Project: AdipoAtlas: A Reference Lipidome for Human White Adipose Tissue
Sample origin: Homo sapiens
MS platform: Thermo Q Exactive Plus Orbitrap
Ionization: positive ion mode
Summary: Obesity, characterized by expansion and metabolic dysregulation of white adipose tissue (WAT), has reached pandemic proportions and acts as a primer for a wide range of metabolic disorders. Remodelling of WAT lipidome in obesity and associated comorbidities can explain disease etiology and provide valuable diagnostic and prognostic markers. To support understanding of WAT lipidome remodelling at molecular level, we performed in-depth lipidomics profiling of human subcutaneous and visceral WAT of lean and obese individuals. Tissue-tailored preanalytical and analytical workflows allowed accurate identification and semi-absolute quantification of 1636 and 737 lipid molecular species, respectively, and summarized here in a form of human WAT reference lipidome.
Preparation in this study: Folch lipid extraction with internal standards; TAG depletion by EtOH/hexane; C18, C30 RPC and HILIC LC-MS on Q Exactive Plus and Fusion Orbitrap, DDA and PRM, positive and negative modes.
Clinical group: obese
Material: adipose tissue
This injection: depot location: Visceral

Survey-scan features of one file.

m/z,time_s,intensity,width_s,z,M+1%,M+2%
379.711,59,1.1e6,6,2,50,-
389.178,59,1.1e6,6,-,-,-
525.289,59,1.0e6,6,-,-,-
578.339,59,9.9e5,8,-,-,-
439.609,59,9.9e5,8,-,-,-
390.733,59,9.8e5,8,-,-,-
696.438,59,9.2e5,8,-,-,-
780.459,59,9.0e5,6,-,-,-
838.838,59,8.6e5,4,-,-,-
210.050,59,8.4e5,7,-,-,-
335.685,59,8.3e5,5,-,-,-
120.081,59,7.8e5,13,-,-,-
184.108,59,7.6e5,7,-,-,-
486.255,59,7.6e5,8,-,-,-
613.861,59,7.2e5,6,-,-,-
138.091,59,7.1e5,9,-,-,-
618.333,59,6.9e5,7,-,-,-
421.259,59,4.2e6,9,2,45,-
231.084,59,4.0e6,9,-,-,-
608.385,59,3.5e6,8,1,29,-
357.236,59,3.1e6,8,2,37,-
428.249,59,3.0e6,9,1,19,-
349.183,59,2.9e6,5,-,-,-
335.223,59,2.5e6,8,2,37,-
384.223,59,2.1e6,9,-,-,-
166.086,59,1.9e6,13,-,-,-
144.102,59,1.5e6,9,-,-,-
565.363,59,1.4e6,8,-,-,-
326.709,59,1.3e6,8,2,43,-
333.207,59,1.3e6,11,-,-,-
150.105,59,1.1e6,7,-,-,-
433.205,59,1.1e6,6,-,-,-
437.236,59,1.1e6,7,-,-,-
154.985,59,9.2e5,6,-,-,-
301.126,59,8.4e5,8,-,-,-
360.238,59,8.2e5,7,-,-,-
189.052,59,7.3e5,7,-,-,-
104.107,60,5.4e6,9,-,-,-
235.238,60,4.8e6,7,1,15,-
327.201,60,1.9e6,8,-,-,-
355.722,60,1.5e6,7,-,-,-
209.102,60,1.5e6,11,-,-,-
368.720,60,1.5e6,9,-,-,-
171.063,60,1.2e6,9,-,-,-
194.118,60,1.1e6,6,-,-,-
178.134,60,1.0e6,8,-,-,-
121.040,60,6.7e5,9,-,-,-
323.170,60,6.5e5,10,-,-,-
283.175,60,5.8e6,9,1,14,-
200.145,60,4.1e6,8,-,-,-
272.186,60,3.6e6,9,1,22,-
132.102,60,2.4e6,11,-,-,-
253.128,60,2.3e6,10,-,-,-
270.978,60,2.2e6,5,-,-,-
212.149,60,2.0e6,9,-,-,-
245.100,60,2.0e6,6,-,-,-
377.735,60,1.9e6,9,-,-,-
446.260,60,1.8e6,9,-,-,-
416.249,60,1.3e6,7,-,-,-
201.073,60,1.3e6,7,-,-,-
736.432,60,1.3e6,8,-,-,-
297.155,60,1.2e6,9,-,-,-
386.239,60,1.1e6,7,-,-,-
300.701,60,1.1e6,9,-,-,-
139.050,60,1.1e6,10,-,-,-
324.694,60,1.1e6,7,-,-,-
445.288,60,9.4e5,8,-,-,-
171.169,60,9.2e5,8,-,-,-
177.112,60,8.7e5,8,-,-,-
229.155,60,8.5e5,8,-,-,-
342.212,60,8.4e5,8,-,-,-
257.100,60,7.8e5,12,-,-,-
185.129,60,7.3e5,12,-,-,-
187.058,60,7.2e5,10,-,-,-
367.196,60,6.9e5,10,-,-,-
153.066,60,6.5e5,12,-,-,-
423.777,60,6.5e5,9,-,-,-
520.333,61,6.0e6,8,1,25,-
564.359,61,4.6e6,9,-,-,-
314.181,61,4.2e6,9,-,-,-
243.183,61,4.2e6,8,2,32,-
135.003,61,3.6e6,7,-,-,-
358.201,61,2.6e6,8,1,23,-
228.121,61,2.1e6,11,-,-,-
270.155,61,1.8e6,11,-,-,-
490.286,61,1.6e6,9,-,-,-
352.232,61,1.5e6,12,-,-,-
599.390,61,1.5e6,7,-,-,-
485.359,61,1.2e6,8,-,-,-
289.126,61,1.2e6,6,-,-,-
170.190,61,1.2e6,7,-,-,-
224.128,61,1.1e6,13,-,-,-
534.313,61,1.0e6,9,-,-,-
340.197,61,8.7e5,11,-,-,-
244.198,61,7.9e5,5,-,-,-
196.118,61,7.7e5,8,-,-,-
460.254,61,7.6e5,7,-,-,-
255.227,61,7.2e5,9,-,-,-
333.152,61,7.2e5,5,-,-,-
231.120,61,7.1e5,6,-,-,-
460.276,61,6.9e5,9,-,-,-
265.204,61,2.8e6,8,2,43,-
372.223,61,1.4e6,8,-,-,-
129.102,61,1.4e6,14,-,-,-
517.305,61,1.0e6,9,-,-,-
529.400,61,1.0e6,7,-,-,-
267.144,61,9.7e5,9,-,-,-
380.169,61,9.0e5,11,-,-,-
100.113,61,8.4e5,8,-,-,-
215.089,62,1.1e6,10,-,-,-
199.149,62,9.5e5,9,-,-,-
181.963,62,7.0e5,10,-,-,-
226.165,62,6.6e5,7,-,-,-
356.186,63,4.9e6,8,1,23,-
348.211,63,4.3e6,11,-,-,-
196.126,63,3.0e6,10,-,-,-
328.197,63,2.0e6,9,-,-,-
200.089,63,1.2e6,8,-,-,-
311.197,63,8.7e5,8,-,-,-
110.060,63,7.5e5,10,-,-,-
223.118,63,3.8e6,9,-,-,-
168.123,63,3.5e6,10,-,-,-
183.102,63,1.8e6,4,-,-,-
453.344,63,1.1e6,12,-,-,-
130.086,63,9.4e5,13,-,-,-
284.170,64,2.4e6,9,-,-,-
179.091,65,1.8e6,9,-,-,-
240.144,65,1.7e6,9,-,-,-
179.965,65,1.6e6,8,-,-,-
209.138,65,1.6e6,10,-,-,-
117.055,65,1.1e6,10,-,-,-
349.214,65,8.3e5,10,-,-,-
298.186,65,7.0e5,9,-,-,-
244.227,65,6.7e5,7,-,-,-
270.191,65,6.7e5,9,-,-,-
235.181,65,3.2e6,10,-,-,-
227.175,65,2.9e6,11,-,-,-
296.171,65,2.2e6,9,1,13,-
116.071,65,2.0e6,11,-,-,-
340.260,65,1.8e6,11,1,19,-
357.215,65,1.4e6,6,2,43,-
178.107,65,1.3e6,9,-,-,-
177.102,65,9.6e5,11,-,-,-
157.084,65,8.7e5,11,-,-,-
237.133,65,7.5e5,9,-,-,-
197.079,65,7.1e5,9,-,-,-
128.046,65,6.7e5,11,-,-,-
169.076,65,6.6e5,7,-,-,-
181.084,65,6.5e5,6,-,-,-
430.244,66,3.1e6,6,1,21,-
183.102,66,3.0e6,2,-,-,-
215.126,66,2.7e6,10,-,-,-
225.110,66,2.4e6,12,-,-,-
358.187,66,1.8e6,12,-,-,-
216.067,66,1.7e6,9,-,-,-
195.088,66,1.2e6,11,-,-,-
267.120,66,1.1e6,13,-,-,-
158.081,66,1.0e6,10,-,-,-
206.139,66,9.2e5,12,-,-,-
325.171,66,8.1e5,9,-,-,-
271.115,66,6.8e5,11,-,-,-
133.134,66,5.3e6,9,-,-,-
132.048,66,2.1e6,9,-,-,-
223.094,66,1.6e6,11,-,-,-
374.151,66,1.3e6,9,-,-,-
211.094,66,1.2e6,12,-,-,-
218.139,66,1.1e6,13,-,-,-
112.087,66,9.4e5,9,-,-,-
229.101,66,8.7e5,10,-,-,-
312.202,67,1.5e6,9,-,-,-
253.105,67,1.3e6,10,-,-,-
218.129,67,1.1e6,8,-,-,-
269.136,67,1.1e6,12,-,-,-
173.049,67,8.5e5,9,-,-,-
237.110,67,7.0e5,11,-,-,-
194.085,67,1.8e6,8,-,-,-
283.151,67,1.4e6,12,-,-,-
251.125,67,1.3e6,12,-,-,-
255.120,67,1.0e6,8,-,-,-
157.086,67,8.9e5,11,-,-,-
201.112,67,7.4e5,12,-,-,-
214.084,67,7.0e5,10,-,-,-
325.162,67,6.9e5,13,-,-,-
211.133,68,2.1e6,4,-,-,-
188.092,68,1.4e6,10,-,-,-
172.133,68,1.1e6,11,-,-,-
139.075,68,1.1e6,13,-,-,-
229.144,68,1.1e6,10,-,-,-
233.140,68,1.0e6,10,-,-,-
253.141,68,6.7e5,8,-,-,-
273.167,68,6.6e5,7,-,-,-
193.144,68,2.6e6,8,-,-,-
267.997,68,1.3e6,11,-,-,-
295.152,68,8.7e5,9,-,-,-
171.102,69,1.4e6,11,-,-,-
153.102,69,1.4e6,9,-,-,-
153.091,69,1.3e6,12,-,-,-
142.086,69,1.1e6,9,-,-,-
246.170,69,9.9e5,10,-,-,-
239.125,69,6.4e5,8,-,-,-
267.156,69,2.0e6,9,-,-,-
141.091,69,1.6e6,12,-,-,-
169.086,69,1.5e6,14,-,-,-
193.123,69,8.0e5,14,-,-,-
218.212,69,7.1e5,9,-,-,-
202.144,69,7.0e5,10,-,-,-
149.071,70,1.8e6,9,-,-,-
229.141,70,1.3e6,12,-,-,-
227.128,70,1.0e6,6,-,-,-
233.079,70,9.7e5,9,-,-,-
244.154,70,8.7e5,9,-,-,-
266.129,70,7.8e5,9,-,-,-
209.117,70,7.1e5,15,-,-,-
309.167,70,6.7e5,9,-,-,-
109.065,70,6.6e5,12,-,-,-
118.065,70,2.4e6,56,-,-,-
205.084,70,1.3e6,10,-,-,-
165.091,70,1.1e6,14,-,-,-
125.096,70,8.0e5,16,-,-,-
180.067,70,6.9e5,8,-,-,-
245.129,70,6.9e5,9,-,-,-
251.185,71,3.9e6,9,1,14,-
221.074,71,1.4e6,11,-,-,-
209.074,71,1.0e6,8,-,-,-
213.112,71,8.0e5,10,-,-,-
107.086,71,7.9e5,13,-,-,-
199.133,71,7.3e5,13,-,-,-
143.107,71,6.5e5,12,-,-,-
183.102,71,4.7e6,12,1,11,-
391.011,71,3.2e6,8,1,18,47
255.212,71,2.4e6,9,1,17,62
123.081,71,2.1e6,16,-,-,-
185.117,71,1.6e6,25,-,-,-
225.149,71,1.4e6,12,-,-,-
181.122,71,8.7e5,15,-,-,-
115.076,71,8.5e5,13,-,-,-
384.083,71,8.5e5,11,-,-,-
179.107,71,7.2e5,14,-,-,-
186.149,71,6.5e5,18,-,-,-
227.164,72,3.7e6,10,1,16,-
167.107,72,2.2e6,15,1,12,-
361.201,72,1.8e6,9,1,22,-
109.102,72,1.7e6,11,-,-,-
167.118,72,1.5e6,9,-,-,-
211.144,72,1.4e6,9,-,-,-
169.122,72,1.3e6,22,-,-,-
197.117,72,1.2e6,12,-,-,-
111.081,72,1.2e6,13,-,-,-
151.112,72,1.2e6,23,-,-,-
137.096,72,1.1e6,14,-,-,-
227.128,72,1.1e6,23,-,-,-
123.117,72,9.4e5,15,-,-,-
121.101,72,8.9e5,20,-,-,-
207.138,72,7.9e5,13,-,-,-
139.112,72,7.7e5,25,-,-,-
214.095,72,7.6e5,9,-,-,-
223.133,72,6.8e5,4,-,-,-
209.154,72,1.9e6,15,1,15,-
155.107,72,1.7e6,14,-,-,-
149.060,72,1.5e6,10,-,-,-
173.107,73,5.2e6,9,1,14,-
127.112,73,7.9e5,11,-,-,-
179.064,73,6.3e6,9,-,-,-
211.097,73,1.0e6,10,-,-,-
214.084,73,7.8e5,13,-,-,-
114.072,73,7.7e5,8,-,-,-
200.165,74,1.6e6,11,-,-,-
121.065,74,1.2e6,10,-,-,-
251.165,74,7.4e5,15,-,-,-
200.128,75,2.4e6,11,-,-,-
198.149,75,9.3e5,10,-,-,-
211.054,76,4.7e6,9,1,10,5
291.236,76,2.9e6,10,1,18,-
238.178,76,2.1e6,9,1,14,-
309.227,76,1.2e6,9,-,-,-
225.160,76,1.2e6,10,1,13,-
232.154,76,6.5e5,15,-,-,-
216.196,76,5.8e6,8,1,14,-
179.027,76,1.3e6,11,-,-,-
213.149,76,7.6e5,20,-,-,-
214.085,77,7.0e5,5,-,-,-
133.086,77,2.6e6,11,1,7,-
145.122,77,1.9e6,7,-,-,-
187.065,77,1.6e6,11,-,-,-
171.149,77,1.5e6,13,1,12,-
195.138,77,8.0e5,26,1,16,-
328.083,77,7.5e5,9,-,-,-
266.173,79,3.7e6,10,1,14,-
219.174,79,2.0e6,17,1,16,-
237.102,79,6.5e5,10,-,-,-
326.086,79,2.3e6,8,-,-,-
164.040,80,2.0e6,5,-,-,-
194.067,80,8.2e5,10,-,-,-
247.051,80,7.6e5,9,-,-,-
334.238,81,1.1e6,10,-,-,-
167.994,81,7.1e5,11,-,-,-
205.074,81,6.7e5,3,-,-,-
205.075,81,6.5e5,4,-,-,-
158.027,82,5.8e6,4,-,-,-
164.040,82,2.4e6,2,-,-,-
471.074,83,1.5e6,9,1,24,-
264.232,83,7.2e5,17,-,-,-
206.079,83,1.0e6,8,1,12,57
179.143,83,7.7e5,14,-,-,-
277.128,84,9.1e5,14,-,-,-
206.077,84,8.5e5,8,1,14,-
164.040,84,2.2e6,2,1,11,6
197.154,84,1.2e6,16,1,13,-
133.101,84,7.2e5,27,1,11,-
236.162,85,3.9e6,12,1,14,-
267.001,85,1.3e6,21,1,13,-
195.149,85,1.1e6,8,1,15,-
306.243,85,1.1e6,13,-,-,-
473.072,85,7.9e5,9,-,-,-
166.086,85,7.7e5,10,-,-,-
239.085,85,2.2e6,10,1,13,5
158.027,86,5.1e6,6,-,-,-
197.038,87,9.0e5,10,-,-,-
239.128,88,2.4e6,13,-,-,-
246.243,88,8.0e5,11,1,17,-
163.075,89,2.5e6,10,-,-,-
175.148,90,2.0e6,5,-,-,-
441.788,90,1.8e6,13,2,52,-
294.861,90,7.6e5,13,-,-,-
261.110,90,9.6e5,13,-,-,-
308.028,92,3.4e6,18,1,14,42
219.095,92,1.8e6,12,1,13,-
251.162,92,1.0e6,10,1,15,-
193.159,93,4.4e6,17,1,16,-
199.189,93,1.5e6,67,1,8,-
125.986,93,1.3e6,26,-,-,-
229.180,93,9.8e5,17,1,17,-
228.202,93,7.6e5,13,-,-,-
223.097,93,1.1e6,13,1,14,-
228.190,94,6.9e5,6,-,-,-
211.169,95,4.6e6,17,-,-,-
175.148,95,2.2e6,4,-,-,-
404.162,96,6.7e5,19,-,-,-
299.121,96,2.1e6,12,-,-,-
266.152,97,4.0e6,17,-,-,-
149.023,97,2.5e6,15,-,-,-
158.027,97,5.7e6,9,-,-,-
268.188,97,2.0e6,17,-,-,-
118.065,98,2.1e6,5,-,-,-
212.173,98,7.2e5,18,-,-,-
175.148,98,2.1e6,7,1,15,-
158.027,101,5.6e6,3,1,7,-
252.217,103,1.0e6,11,1,15,-
118.065,104,2.2e6,20,-,-,-
235.190,104,1.9e6,12,-,-,-
362.226,108,8.5e5,17,1,27,-
158.027,108,6.3e6,13,-,-,-
263.082,108,3.9e6,13,1,18,2
355.213,108,6.6e5,15,-,-,-
125.986,111,1.4e6,31,-,-,-
225.196,114,2.7e6,11,-,-,-
103.956,115,1.3e6,42,-,-,-
341.211,115,1.1e6,19,-,-,-
226.123,116,3.5e6,13,1,16,-
240.051,116,7.6e5,12,-,-,-
146.980,116,4.5e6,80,-,-,-
242.211,116,6.8e5,18,-,-,-
121.966,117,6.7e5,47,-,-,-
103.956,117,1.3e6,28,-,-,-
255.157,120,3.1e6,12,-,-,-
384.772,120,1.1e6,30,-,-,-
234.178,120,7.6e5,12,-,-,-
299.183,121,2.2e6,13,1,15,-
233.175,123,5.8e6,13,-,-,-
114.092,123,1.0e6,4,-,-,-
249.185,123,9.6e5,19,1,15,-
286.144,123,5.9e6,18,1,18,1
249.206,123,2.1e6,12,1,19,-
251.000,125,9.7e5,14,-,-,-
119.086,125,1.5e6,4,-,-,-
331.002,126,2.1e6,15,-,-,-
119.086,127,2.0e6,2,-,-,-
343.296,129,2.8e6,10,1,22,-
102.092,129,2.3e6,7,-,-,-
365.277,129,1.3e6,10,1,22,-
119.086,130,3.3e6,3,-,-,-
135.080,131,9.3e5,5,-,-,-
339.154,131,9.1e5,12,1,20,-
102.092,131,2.2e6,7,-,-,-
119.086,132,4.0e6,3,-,-,-
125.986,134,1.5e6,14,-,-,-
214.095,134,8.5e5,30,-,-,-
118.065,136,2.2e6,20,-,-,-
135.080,136,1.4e6,5,-,-,-
214.084,136,6.5e5,10,-,-,-
119.086,137,5.9e6,4,1,10,-
274.274,137,2.2e6,15,1,19,-
172.170,137,1.2e6,7,-,-,-
149.060,138,9.0e5,6,-,-,-
250.119,139,5.9e6,13,1,13,-
118.065,140,2.2e6,2,-,-,-
419.240,140,7.6e5,14,-,-,-
120.089,140,7.2e5,2,-,-,-
114.092,141,1.0e6,3,-,-,-
102.092,143,2.2e6,8,-,-,-
